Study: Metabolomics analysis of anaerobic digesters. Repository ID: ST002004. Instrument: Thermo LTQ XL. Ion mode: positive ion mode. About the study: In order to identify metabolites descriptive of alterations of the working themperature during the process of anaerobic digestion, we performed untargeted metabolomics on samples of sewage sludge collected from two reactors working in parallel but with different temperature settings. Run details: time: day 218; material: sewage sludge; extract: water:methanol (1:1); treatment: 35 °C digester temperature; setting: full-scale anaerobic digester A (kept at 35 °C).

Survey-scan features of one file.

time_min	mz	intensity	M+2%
0.81	558.420	9.9e4	-
0.81	616.462	7.9e4	-
0.81	526.430	7.7e4	-
0.81	512.414	7.7e4	-
0.81	287.116	7.0e4	-
0.81	468.389	6.6e4	-
0.81	546.399	6.3e4	-
0.81	482.405	5.4e4	-
0.81	192.138	5.1e4	-
0.81	570.456	5.0e4	-
0.81	293.211	4.7e4	-
0.81	674.505	4.5e4	-
0.81	590.425	4.0e4	-
0.81	331.209	3.1e4	-
0.81	540.446	2.7e4	-
0.81	196.169	2.1e4	-
0.81	268.097	1.6e4	-
0.81	312.253	1.5e4	-
0.82	556.441	6.3e4	-
0.82	114.091	5.4e4	-
0.82	244.191	4.7e4	-
0.82	284.222	4.0e4	-
0.82	556.404	3.6e4	-
0.82	732.547	3.4e4	-
0.82	311.221	3.2e4	-
0.82	237.169	3.2e4	-
0.82	308.096	3.2e4	-
0.82	614.446	2.2e4	-
0.82	286.119	1.7e4	-
0.82	242.175	1.5e4	-
0.82	194.679	1.1e4	-
0.82	112.895	9.5e3	-
0.84	316.284	2.9e4	-
0.84	246.206	1.8e4	-
0.84	585.425	1.7e4	-
0.84	672.489	1.7e4	-
0.84	146.060	1.3e4	-
0.84	302.269	1.2e4	-
0.84	66.149	1.2e4	-
0.84	643.467	1.1e4	-
0.85	60.044	4.1e5	-
0.85	300.289	1.9e5	-
0.85	326.378	9.8e4	-
0.85	256.263	4.4e4	-
0.85	140.001	1.5e4	-
0.85	168.960	1.2e4	-
0.87	406.202	2.6e5	-
0.87	118.086	2.7e4	-
0.87	165.109	2.0e4	-
0.87	332.331	1.0e4	-
0.87	385.263	9.8e3	-
0.88	123.091	1.5e5	-
0.88	304.299	1.2e5	-
0.88	101.071	6.4e4	-
0.88	316.211	1.9e4	-
0.88	270.315	1.2e4	-
0.90	242.284	2.9e5	-
0.91	60.044	2.9e5	-
0.91	358.367	2.3e4	-
0.91	356.352	1.7e4	-
0.93	124.086	1.9e4	-
0.93	165.109	1.6e4	-
0.94	227.175	4.0e4	-
0.94	328.320	2.0e4	-
0.94	286.310	8.2e3	-
0.96	330.336	2.5e4	-
0.97	372.347	9.3e3	-
0.99	302.305	2.1e4	-
0.99	399.357	1.1e4	-
1.02	287.116	2.4e4	-
1.02	122.096	8.8e3	-
1.05	165.113	1.1e4	-
1.06	194.069	9.3e3	-
1.06	407.205	9.0e3	-
1.06	71.037	8.0e3	-
1.08	715.063	1.7e5	-
1.08	380.337	9.3e3	-
1.08	324.238	7.7e3	-
1.09	177.043	1.5e5	-
1.09	74.096	5.8e4	-
1.09	151.096	4.6e4	-
1.09	232.043	2.5e4	-
1.09	707.075	2.4e4	-
1.09	105.090	8.7e3	-
1.09	81.987	8.6e3	-
1.11	243.097	8.4e3	-
1.12	59.060	4.2e5	-
1.12	336.053	3.7e4	-
1.12	118.086	9.5e3	-
1.12	81.044	8.1e3	-
1.14	88.063	1.6e4	-
1.15	217.104	2.7e4	-
1.15	122.096	1.4e4	-
1.15	105.090	9.3e3	-
1.17	230.046	1.4e4	-
1.18	714.063	1.2e4	-
1.18	415.324	8.2e3	-
1.20	719.058	4.2e4	-
1.21	64.015	1.7e5	-
1.21	89.059	2.0e4	-
1.21	287.116	1.8e4	-
1.21	721.055	1.3e4	-
1.21	712.067	1.2e4	-
1.21	716.060	1.0e4	-
1.21	143.063	8.1e3	-
1.21	377.325	7.7e3	-
1.23	127.050	1.3e4	-
1.23	459.350	1.2e4	-
1.24	354.284	9.1e3	-
1.27	59.060	3.9e5	-
1.27	717.060	9.3e4	-
1.27	283.049	3.4e4	-
1.27	141.066	8.5e3	-
1.27	391.283	8.4e3	-
1.29	60.044	1.8e5	-
1.29	177.043	1.7e5	-
1.29	502.372	3.9e4	-
1.29	96.921	7.8e3	-
1.30	64.015	2.1e5	-
1.30	179.040	1.3e5	-
1.30	306.263	2.0e4	-
1.32	285.046	5.8e4	-
1.32	452.394	1.1e4	-
1.33	713.066	2.1e5	-
1.33	711.069	1.8e5	-
1.33	709.072	9.4e4	-
1.33	338.050	7.4e4	-
1.33	340.047	6.1e4	-
1.33	287.043	3.7e4	-
1.33	212.149	3.4e4	-
1.33	168.122	3.0e4	-
1.33	285.031	8.2e3	-
1.35	458.346	3.8e4	-
1.35	181.037	3.3e4	-
1.35	210.133	2.6e4	-
1.35	133.085	2.3e4	-
1.35	81.988	1.2e4	-
1.35	56.049	9.0e3	-
1.35	177.111	9.0e3	-
1.35	512.414	8.8e3	-
1.35	81.044	7.8e3	-
1.36	60.044	2.1e5	-
1.36	526.430	1.1e4	-
1.41	64.015	2.6e5	-
1.41	195.122	2.0e5	-
1.41	83.060	6.1e4	-
1.44	215.089	8.0e3	-
1.47	142.016	1.9e4	-
1.49	59.060	3.4e5	-
1.49	175.096	4.7e4	-
1.49	89.059	1.7e4	-
1.49	496.420	8.2e3	-
1.52	79.989	2.8e5	-
1.52	101.071	1.9e4	-
1.52	287.029	9.6e3	-
1.52	196.067	8.4e3	-
1.53	88.063	1.2e4	-
1.53	165.113	8.1e3	-
1.56	59.060	3.3e5	-
1.56	105.042	9.7e3	-
1.58	60.044	2.5e5	-
1.58	164.110	1.8e5	-
1.58	394.352	1.2e4	-
1.58	234.040	8.7e3	-
1.64	159.043	2.9e4	-
1.65	60.044	2.8e5	-
1.65	179.040	1.0e5	-
1.65	590.424	8.7e3	-
1.67	64.015	2.5e5	-
1.68	79.989	3.5e5	-
1.70	60.044	2.6e5	-
1.70	287.116	1.3e4	-
1.70	200.902	9.3e3	-
1.74	114.091	1.2e4	-
1.74	326.378	9.3e3	-
1.77	64.015	2.2e5	-
1.79	79.989	3.2e5	-
1.79	274.280	8.0e3	-
1.82	79.989	3.8e5	-
1.82	60.044	2.9e5	-
1.82	261.130	1.3e4	-
1.82	88.063	1.2e4	-
1.84	266.124	2.3e4	-
1.85	122.096	1.3e4	-
1.85	274.266	1.1e4	-
1.85	82.052	9.5e3	-
1.87	164.110	1.9e5	-
1.90	59.060	3.6e5	-
1.90	64.015	3.0e5	-
1.91	60.044	2.8e5	-
1.91	256.175	5.2e4	-
1.93	239.148	1.0e5	-
1.93	243.287	1.1e4	-
1.94	735.993	7.5e3	-
1.97	304.299	2.1e4	-
1.97	287.113	1.1e4	-
1.97	378.322	1.0e4	-
1.99	79.989	4.4e5	-
1.99	64.015	3.2e5	-
1.99	60.044	3.1e5	-
